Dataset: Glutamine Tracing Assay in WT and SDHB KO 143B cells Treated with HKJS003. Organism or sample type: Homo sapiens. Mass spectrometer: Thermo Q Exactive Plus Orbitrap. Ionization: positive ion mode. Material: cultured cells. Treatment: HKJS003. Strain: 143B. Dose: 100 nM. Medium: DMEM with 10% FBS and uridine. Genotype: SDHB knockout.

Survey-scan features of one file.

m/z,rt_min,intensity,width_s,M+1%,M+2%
158.986,2.70,5.0e4,26,-,-
158.060,2.70,3.1e4,13,-,-
267.145,2.72,4.3e5,23,13,-
194.081,2.72,1.7e5,32,-,-
160.069,2.72,1.0e5,10,-,-
130.065,2.72,5.9e4,15,-,-
114.111,2.72,5.5e4,22,-,-
235.098,2.72,4.8e4,13,-,-
798.540,2.72,3.2e4,20,-,-
114.055,2.72,2.9e4,18,-,-
160.083,2.75,1.1e5,10,-,-
558.277,2.75,8.8e4,28,-,-
160.081,2.75,7.7e4,7,-,-
178.131,2.75,4.4e4,7,-,-
118.091,2.75,4.3e4,35,-,-
73.077,2.75,4.2e4,34,-,-
123.081,2.75,3.4e4,39,-,-
121.040,2.75,3.0e4,32,-,-
108.081,2.75,2.6e4,10,-,-
126.092,2.77,6.6e4,25,-,-
132.081,2.77,5.5e4,31,-,-
130.164,2.77,4.9e4,28,-,-
164.107,2.77,3.1e4,28,-,-
105.074,2.77,3.0e4,28,-,-
122.085,2.77,2.7e4,10,-,-
105.045,2.80,9.3e4,81,-,-
151.087,2.80,4.3e4,125,-,-
321.087,2.80,4.2e4,22,-,-
145.097,2.80,4.1e4,120,-,-
149.060,2.80,3.0e4,35,-,-
90.092,2.82,4.0e5,105,6,-
162.058,2.82,2.4e5,26,-,-
312.362,2.82,1.7e5,47,-,-
138.066,2.82,8.7e4,10,-,-
150.092,2.82,3.6e4,10,-,-
76.040,2.82,2.9e4,12,-,-
178.114,2.84,5.5e4,42,-,-
908.258,2.84,3.7e4,57,-,-
169.076,2.87,3.9e5,13,11,-
332.331,2.87,1.9e5,28,32,-
272.295,2.87,5.1e4,37,-,-
395.356,2.87,3.0e4,35,-,-
136.112,2.87,2.7e4,15,-,-
89.060,2.89,5.0e4,44,-,-
241.180,2.89,3.1e4,31,-,-
508.343,2.89,2.8e4,41,-,-
690.543,2.89,2.8e4,9,-,-
291.102,2.92,5.4e4,23,-,-
556.442,2.92,2.9e4,15,-,-
128.082,2.92,2.8e4,29,-,-
151.097,2.94,3.8e5,22,-,-
100.076,2.94,2.8e5,28,-,-
168.123,2.94,6.4e4,23,-,-
214.253,2.94,3.6e4,42,-,-
766.534,2.94,3.4e4,23,-,-
147.055,2.97,3.7e4,55,-,-
206.139,2.99,1.9e5,18,-,-
130.086,2.99,1.7e5,31,-,-
135.103,2.99,4.3e4,20,-,-
907.259,2.99,4.3e4,72,-,-
175.087,2.99,3.1e4,12,-,-
283.122,3.02,1.2e5,37,-,-
305.303,3.02,1.0e5,26,-,-
483.409,3.02,3.8e4,28,-,-
94.046,3.02,3.5e4,39,-,-
178.036,3.02,3.4e4,26,-,-
183.149,3.02,3.1e4,45,-,-
84.064,3.02,3.1e4,35,-,-
175.050,3.02,3.0e4,10,-,-
284.331,3.04,1.2e5,37,22,-
263.081,3.04,7.6e4,42,-,-
171.186,3.04,7.1e4,37,-,-
118.069,3.04,3.8e4,26,-,-
136.062,3.06,6.3e5,35,-,-
299.094,3.06,4.5e5,19,-,-
301.088,3.06,3.6e5,19,8,-
161.071,3.06,2.4e5,12,-,-
302.085,3.06,1.1e5,19,-,-
260.186,3.06,5.4e4,37,-,-
221.017,3.06,5.1e4,19,-,-
236.060,3.06,4.5e4,53,-,-
509.185,3.06,4.5e4,16,-,-
130.164,3.06,4.5e4,16,-,-
313.366,3.06,3.9e4,44,-,-
139.053,3.06,3.6e4,22,-,-
206.154,3.06,3.2e4,26,-,-
144.102,3.06,3.0e4,34,-,-
465.029,3.06,2.9e4,10,-,-
527.435,3.06,2.8e4,10,-,-
304.300,3.09,4.0e5,23,-,-
218.081,3.09,2.2e5,29,14,-
835.238,3.09,3.8e4,28,-,-
571.461,3.09,2.6e4,22,-,-
222.149,3.09,2.6e4,23,-,-
168.978,3.11,9.6e4,153,-,-
116.053,3.11,9.1e4,106,-,-
296.044,3.11,6.6e4,19,-,-
137.059,3.11,5.1e4,29,-,-
265.129,3.11,3.7e4,19,-,-
244.264,3.14,1.1e5,26,-,-
105.045,3.14,8.4e4,10,-,-
95.086,3.14,3.9e4,39,-,-
369.428,3.14,3.9e4,82,-,-
590.426,3.14,3.9e4,22,-,-
137.065,3.16,3.9e4,29,-,-
634.452,3.16,3.2e4,16,-,-
146.060,3.19,4.2e5,7,13,-
81.018,3.19,3.5e5,6,-,-
136.112,3.19,2.9e4,15,-,-
101.116,3.19,2.7e4,41,-,-
906.259,3.21,4.5e4,80,-,-
194.076,3.21,3.5e4,19,-,-
351.330,3.21,3.2e4,67,-,-
126.128,3.21,3.2e4,16,-,-
502.374,3.21,2.9e4,15,-,-
473.305,3.21,2.9e4,9,-,-
191.129,3.23,4.7e4,130,-,-
208.133,3.23,3.6e4,38,-,-
152.017,3.23,3.5e4,44,-,-
108.081,3.23,3.0e4,18,-,-
83.061,3.26,5.1e5,34,-,-
120.048,3.26,2.7e5,17,-,-
80.021,3.26,8.7e4,16,-,-
133.099,3.26,4.6e4,69,-,-
340.394,3.26,3.5e4,13,-,-
177.114,3.26,3.1e4,16,-,-
385.178,3.26,2.6e4,13,-,-
164.082,3.28,9.9e4,12,-,-
178.115,3.28,8.8e4,28,-,-
399.027,3.28,6.9e4,16,-,-
560.471,3.28,6.7e4,122,44,-
536.374,3.28,4.7e4,77,-,-
576.466,3.28,4.4e4,37,-,-
171.138,3.28,4.2e4,140,-,-
154.123,3.28,3.8e4,23,-,-
100.051,3.28,3.4e4,31,-,-
355.063,3.31,2.7e5,13,21,-
80.050,3.31,1.9e5,25,-,-
124.053,3.31,1.4e5,13,-,-
144.066,3.31,1.3e5,35,-,-
428.275,3.31,8.6e4,109,-,-
138.055,3.31,5.4e4,41,-,-
199.054,3.31,5.2e4,17,-,-
658.510,3.31,5.1e4,71,-,-
174.112,3.31,4.4e4,58,-,-
228.196,3.31,3.8e4,44,-,-
84.045,3.31,3.5e4,13,-,-
816.701,3.31,3.0e4,12,-,-
749.619,3.31,2.9e4,15,-,-
237.135,3.33,1.4e5,16,-,-
192.069,3.33,8.4e4,29,-,-
119.061,3.33,8.3e4,13,-,-
180.130,3.33,8.0e4,45,-,-
201.160,3.33,2.8e4,37,-,-
91.055,3.36,2.7e5,13,-,-
235.119,3.36,1.1e5,12,-,-
150.058,3.36,6.1e4,32,-,-
277.118,3.36,6.0e4,20,-,-
425.138,3.36,5.6e4,19,-,-
105.074,3.36,3.7e4,32,-,-
82.066,3.36,2.9e4,36,-,-
89.073,3.36,2.8e4,20,-,-
139.098,3.38,2.2e5,15,-,-
105.045,3.38,9.0e4,7,-,-
178.116,3.38,8.8e4,10,-,-
416.373,3.38,6.0e4,121,-,-
242.284,3.38,3.7e4,26,-,-
149.046,3.38,3.4e4,13,-,-
209.154,3.38,3.2e4,32,-,-
131.016,3.38,2.6e4,13,-,-
179.120,3.40,4.7e4,50,-,-
221.074,3.40,3.4e4,51,-,-
168.090,3.43,2.7e5,15,-,-
97.040,3.43,7.3e4,15,-,-
515.413,3.43,3.8e4,68,-,-
186.004,3.43,3.7e4,114,-,-
85.011,3.43,3.7e4,12,-,-
236.165,3.43,3.3e4,15,-,-
204.087,3.43,3.3e4,25,-,-
236.073,3.43,3.1e4,26,-,-
87.056,3.43,3.0e4,19,-,-
185.129,3.43,2.8e4,22,-,-
148.043,3.45,5.3e5,19,-,-
74.061,3.45,4.1e5,175,-,-
167.099,3.45,8.3e4,16,-,-
297.090,3.45,6.3e4,31,-,-
119.049,3.45,6.2e4,50,-,-
167.106,3.45,4.7e4,12,-,-
814.631,3.45,3.2e4,10,-,-
170.092,3.48,1.7e5,17,-,-
459.125,3.48,4.4e4,39,-,-
168.102,3.48,3.6e4,10,-,-
680.481,3.48,3.4e4,39,-,-
282.120,3.48,3.2e4,15,-,-
250.093,3.48,3.1e4,12,-,-
215.139,3.48,3.0e4,12,-,-
478.108,3.50,2.9e5,34,24,-
91.055,3.50,2.3e5,13,-,-
123.048,3.50,5.6e4,15,-,-
130.164,3.50,4.7e4,39,-,-
